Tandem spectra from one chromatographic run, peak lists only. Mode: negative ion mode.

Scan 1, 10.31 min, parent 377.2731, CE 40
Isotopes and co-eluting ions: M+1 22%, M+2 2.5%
mz,intensity
301.7937,999
61.9873,672
108.9293,633
165.1725,600
114.9483,562

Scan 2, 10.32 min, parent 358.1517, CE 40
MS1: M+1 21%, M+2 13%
mz,intensity
59.0125,999
184.0430,626
298.1304,275
88.0357,209
70.1046,175

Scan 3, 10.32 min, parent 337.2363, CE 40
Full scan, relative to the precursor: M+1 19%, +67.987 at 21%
mz,intensity
255.2333,999
337.2372,209
59.0126,187
96.9591,109
276.1604,75
170.8041,70
143.0083,66
112.9621,66
113.9610,63
150.1401,62
64.0179,61
254.9055,60
145.8239,60

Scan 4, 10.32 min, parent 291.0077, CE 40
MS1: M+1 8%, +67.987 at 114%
mz,intensity
59.0126,999
127.0002,909
141.0160,332
61.9872,176
167.7919,82

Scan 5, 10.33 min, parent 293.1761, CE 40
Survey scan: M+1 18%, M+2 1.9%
mz,intensity
221.1544,999
236.1050,710
293.1774,681
220.1466,490
193.1593,446
96.9588,244
192.1150,216
136.0879,214
249.1850,178
205.1230,71
177.0913,54
274.8806,49
236.1297,49
71.0125,46
79.9564,44
221.1797,36

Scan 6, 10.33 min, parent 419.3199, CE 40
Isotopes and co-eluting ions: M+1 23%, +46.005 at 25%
mz,intensity
59.0127,999
255.2322,451
337.2368,438
200.0397,264
164.0975,254
141.9868,242
96.8542,225

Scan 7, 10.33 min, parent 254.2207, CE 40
mz,intensity
254.2204,999
186.1128,159
188.1785,67
128.9743,56
202.0756,55

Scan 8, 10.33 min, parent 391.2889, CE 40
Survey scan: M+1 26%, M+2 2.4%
mz,intensity
59.0125,999

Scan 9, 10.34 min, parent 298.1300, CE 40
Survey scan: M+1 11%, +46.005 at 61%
mz,intensity
184.0429,999
60.9738,322
166.0322,162
184.0156,128
61.9870,94
164.0162,90
77.9537,60
54.8972,53

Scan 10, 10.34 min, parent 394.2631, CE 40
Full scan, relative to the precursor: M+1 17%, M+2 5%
mz,intensity
61.9871,999
301.8052,395
59.0127,367
312.1716,270
309.1725,180
306.3190,160
298.8351,145
326.1853,144
138.1239,143

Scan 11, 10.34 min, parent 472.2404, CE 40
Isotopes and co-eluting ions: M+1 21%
mz,intensity
61.9871,999
301.7989,241
73.0817,172
423.9795,163

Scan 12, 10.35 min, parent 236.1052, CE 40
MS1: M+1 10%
mz,intensity
236.1051,999
177.0920,477
192.1153,211
61.9873,180
87.0984,109
51.0690,105
124.8799,104
143.0091,103
53.9441,97

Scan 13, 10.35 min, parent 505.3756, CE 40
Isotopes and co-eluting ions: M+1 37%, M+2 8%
mz,intensity
59.0125,999
445.3566,72
301.7980,44

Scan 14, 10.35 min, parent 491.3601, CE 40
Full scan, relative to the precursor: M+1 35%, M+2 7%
mz,intensity
301.8007,999
115.2476,724
223.1148,685
188.4671,648
67.4862,619
61.8602,593
263.9740,561

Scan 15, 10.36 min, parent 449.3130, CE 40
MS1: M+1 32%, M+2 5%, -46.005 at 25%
mz,intensity
301.8098,999
301.7743,802
334.7107,589
192.0641,512
179.1048,484

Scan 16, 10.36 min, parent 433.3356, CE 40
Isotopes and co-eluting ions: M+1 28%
mz,intensity
59.0125,999
301.7899,439
283.2644,90
188.9563,87
139.0512,82
139.0394,80

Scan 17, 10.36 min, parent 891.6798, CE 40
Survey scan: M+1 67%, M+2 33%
mz,intensity
831.6537,999
699.5588,915
741.6022,880
301.7847,530
624.4034,259
86.0200,254

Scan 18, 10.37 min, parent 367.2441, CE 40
mz,intensity
301.8097,999
61.9873,467
217.0031,467
312.3375,406
160.0036,311
233.0831,311
68.9911,302
99.0331,287

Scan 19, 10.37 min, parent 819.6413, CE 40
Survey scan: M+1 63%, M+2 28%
mz,intensity
627.5189,999
759.6216,519
301.7822,254
630.4309,168
277.7720,149
359.8202,138
198.8349,135
61.9873,132
191.9374,121

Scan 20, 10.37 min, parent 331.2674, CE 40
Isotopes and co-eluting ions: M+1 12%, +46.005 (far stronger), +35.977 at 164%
mz,intensity
331.2673,999
313.2575,163
295.2472,110
60.9739,63
76.9691,51
301.7749,44
301.8073,40
164.9948,39
279.0809,38
115.8464,38
278.1904,37
180.0683,35
289.2846,33

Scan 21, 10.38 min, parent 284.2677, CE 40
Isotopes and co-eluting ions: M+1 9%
mz,intensity
284.2678,999
61.9870,54
120.8832,25

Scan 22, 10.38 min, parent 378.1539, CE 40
mz,intensity
61.9870,999
378.1557,653
221.1537,468
236.1052,441
220.1468,356
293.1782,272
301.7858,211
193.1589,100
143.0542,88
76.0722,72

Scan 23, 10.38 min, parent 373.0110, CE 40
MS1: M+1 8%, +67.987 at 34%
mz,intensity
59.0125,999
127.0005,871
141.0163,602
301.8135,213
61.9874,159

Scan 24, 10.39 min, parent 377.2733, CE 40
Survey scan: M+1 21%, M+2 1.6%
mz,intensity
301.8012,999
296.1601,603
261.8824,575
324.3030,571
318.0277,562

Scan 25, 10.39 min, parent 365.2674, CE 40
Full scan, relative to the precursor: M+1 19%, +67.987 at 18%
mz,intensity
283.2639,999
301.7863,352
59.0128,238
365.2667,194
297.1541,132
96.9589,75
77.9791,62
253.1066,60
61.9873,53

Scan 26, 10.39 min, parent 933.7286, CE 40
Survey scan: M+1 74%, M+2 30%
mz,intensity
741.6090,999
301.7978,286
873.7084,273
128.8334,164
86.0218,162
272.2276,141
89.9545,140
274.8597,123

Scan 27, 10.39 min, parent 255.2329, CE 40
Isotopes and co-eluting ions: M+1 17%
mz,intensity
255.2328,999
154.9465,18

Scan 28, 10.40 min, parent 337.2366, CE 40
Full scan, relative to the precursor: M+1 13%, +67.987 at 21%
mz,intensity
255.2330,999
59.0127,166
337.2406,134
301.7875,112
96.9588,102

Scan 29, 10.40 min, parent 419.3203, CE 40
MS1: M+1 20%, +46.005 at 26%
mz,intensity
59.0125,999
301.8017,476
337.2378,404
301.7668,262
159.9033,238
116.8762,224
396.4320,221
211.8075,197

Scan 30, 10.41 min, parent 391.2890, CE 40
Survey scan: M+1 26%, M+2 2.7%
mz,intensity
59.0126,999

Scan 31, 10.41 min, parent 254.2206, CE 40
mz,intensity
254.2204,999
186.1127,72
79.0979,70
75.9592,55

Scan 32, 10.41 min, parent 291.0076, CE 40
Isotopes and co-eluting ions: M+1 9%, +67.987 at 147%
mz,intensity
59.0126,999
127.0000,860
61.9872,355
141.0159,306
79.9563,264
77.0637,128
224.1947,86

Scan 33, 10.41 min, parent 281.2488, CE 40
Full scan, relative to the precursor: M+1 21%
mz,intensity
281.2485,999
116.9718,6

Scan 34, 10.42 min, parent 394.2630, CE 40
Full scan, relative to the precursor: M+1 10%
mz,intensity
61.9872,999
301.7924,908
59.0128,485
309.1762,355
312.1739,270
51.0120,178

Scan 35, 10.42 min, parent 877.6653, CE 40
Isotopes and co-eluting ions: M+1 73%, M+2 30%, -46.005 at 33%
mz,intensity
301.7797,999
831.6553,777
699.5585,674
600.5347,604
215.7989,514
245.2505,439
71.0703,390

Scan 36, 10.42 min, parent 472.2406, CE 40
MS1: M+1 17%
mz,intensity
61.9871,999
301.7789,148
397.4173,124
120.0613,121

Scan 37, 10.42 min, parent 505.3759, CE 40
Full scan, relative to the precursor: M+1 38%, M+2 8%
mz,intensity
59.0125,999
445.3517,82
301.7835,47

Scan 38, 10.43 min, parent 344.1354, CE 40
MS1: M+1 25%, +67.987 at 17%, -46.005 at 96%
mz,intensity
301.7877,999
224.3784,775
201.8609,761
119.4334,679
142.7854,589
144.6876,587
117.5584,575
92.7287,564
104.7390,519
57.2366,511

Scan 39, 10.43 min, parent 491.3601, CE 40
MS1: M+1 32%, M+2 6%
mz,intensity
301.7911,999
72.3354,385
181.5750,378
110.8167,356
216.7949,350
50.3771,341
140.6920,336
69.6763,321
51.6180,320
54.9684,314
74.7920,310
67.7082,308

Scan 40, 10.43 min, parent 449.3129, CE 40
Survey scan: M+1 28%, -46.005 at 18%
mz,intensity
301.8033,999
70.4536,745
88.5543,687

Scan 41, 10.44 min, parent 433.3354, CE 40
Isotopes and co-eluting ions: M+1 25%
mz,intensity
59.0126,999
301.7805,359
283.2644,109
206.9031,87
67.0717,78

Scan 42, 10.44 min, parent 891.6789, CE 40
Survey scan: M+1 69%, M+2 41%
mz,intensity
699.5631,999
741.6072,867
831.6530,545
301.8019,435
263.9362,211

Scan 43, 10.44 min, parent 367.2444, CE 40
mz,intensity
301.7935,999
202.9861,728
265.1553,504
59.0125,477
218.9624,472

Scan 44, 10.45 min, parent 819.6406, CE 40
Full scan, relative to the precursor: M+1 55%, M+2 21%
mz,intensity
627.5201,999
759.6139,559
301.7868,153
371.9120,150
191.1988,143
550.1645,133
166.8141,129

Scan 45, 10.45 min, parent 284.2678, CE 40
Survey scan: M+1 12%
mz,intensity
284.2676,999
103.1040,36
50.0552,34
121.1517,29
102.0247,29
71.9524,28
110.9896,27

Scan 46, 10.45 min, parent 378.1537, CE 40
mz,intensity
61.9870,999
378.1541,539
221.1542,453
220.1467,329
236.1048,328
293.1766,260
301.7780,147
192.1154,145
96.9592,116
180.0746,113
112.9447,90
70.9684,87
132.0712,84

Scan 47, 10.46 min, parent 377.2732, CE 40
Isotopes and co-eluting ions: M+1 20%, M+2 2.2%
mz,intensity
301.7925,999
169.5085,478
64.8019,474
83.4612,472
84.8243,464
149.0682,447
54.0945,394

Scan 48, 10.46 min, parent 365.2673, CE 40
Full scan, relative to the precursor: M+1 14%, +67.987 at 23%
mz,intensity
283.2646,999
365.2671,277
59.0129,242
301.7795,153
297.1544,125
61.9875,76
345.7014,76
183.0119,72
291.0132,67

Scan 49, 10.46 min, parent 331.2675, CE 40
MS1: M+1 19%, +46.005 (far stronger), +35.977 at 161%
mz,intensity
331.2678,999
313.2571,207
295.2463,118
76.9687,94
167.0312,62

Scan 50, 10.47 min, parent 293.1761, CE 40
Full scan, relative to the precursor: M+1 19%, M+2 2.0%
mz,intensity
221.1543,999
236.1051,732
293.1775,535
220.1464,505
193.1590,481
192.1147,251
136.0884,238
96.9589,233
249.1855,142
79.9563,75
274.8824,58
71.0128,51
177.0916,48
236.1301,47
205.1231,32

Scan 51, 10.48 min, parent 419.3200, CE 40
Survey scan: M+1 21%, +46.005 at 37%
mz,intensity
301.7895,999
59.0126,786
255.2345,285
337.2367,207
61.9874,180
59.0098,169
77.9991,168
337.0685,159
53.9981,147
139.9764,145

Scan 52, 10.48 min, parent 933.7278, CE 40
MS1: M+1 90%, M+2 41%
mz,intensity
741.6078,999
873.7035,241
301.8015,193
353.7444,115
90.0431,110
347.1998,108
893.6497,103

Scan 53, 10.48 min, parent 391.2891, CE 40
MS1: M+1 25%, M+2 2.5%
mz,intensity
59.0125,999

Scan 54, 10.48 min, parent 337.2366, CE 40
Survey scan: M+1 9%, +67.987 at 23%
mz,intensity
255.2327,999
337.2365,234
59.0127,162
96.9592,116
301.8018,103
71.9912,62

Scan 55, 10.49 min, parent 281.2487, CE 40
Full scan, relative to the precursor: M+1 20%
mz,intensity
281.2486,999
156.8616,6

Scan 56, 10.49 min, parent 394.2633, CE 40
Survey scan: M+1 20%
mz,intensity
61.9870,999
59.0127,496
312.1714,407
309.1757,300
194.9280,212
101.1031,159
63.9483,153

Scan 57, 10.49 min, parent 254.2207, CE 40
mz,intensity
254.2207,999
164.6157,77
86.0223,72
131.6960,66
54.1954,65
61.7627,62
61.3562,60
97.2546,59

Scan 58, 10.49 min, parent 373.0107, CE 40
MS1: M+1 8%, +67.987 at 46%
mz,intensity
127.0005,999
59.0125,847
141.0161,483
301.7910,250
331.2695,203
56.0261,171
82.9305,141

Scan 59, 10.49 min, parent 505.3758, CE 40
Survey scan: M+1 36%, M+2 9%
mz,intensity
59.0125,999
445.3535,62
301.7721,32

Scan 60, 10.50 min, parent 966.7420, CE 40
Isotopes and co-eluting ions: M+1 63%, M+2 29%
mz,intensity
301.8073,999
335.2265,288
339.8242,280
565.1001,277
169.8924,248
86.9678,233

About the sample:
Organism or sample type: Homo sapiens; Rickettsia parkeri
Acquired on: Thermo Q Exactive HF hybrid Orbitrap
Run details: strain: A549; material: A549 cells; treatment: Rickettsia parkeri infection; time: 4 days
Study: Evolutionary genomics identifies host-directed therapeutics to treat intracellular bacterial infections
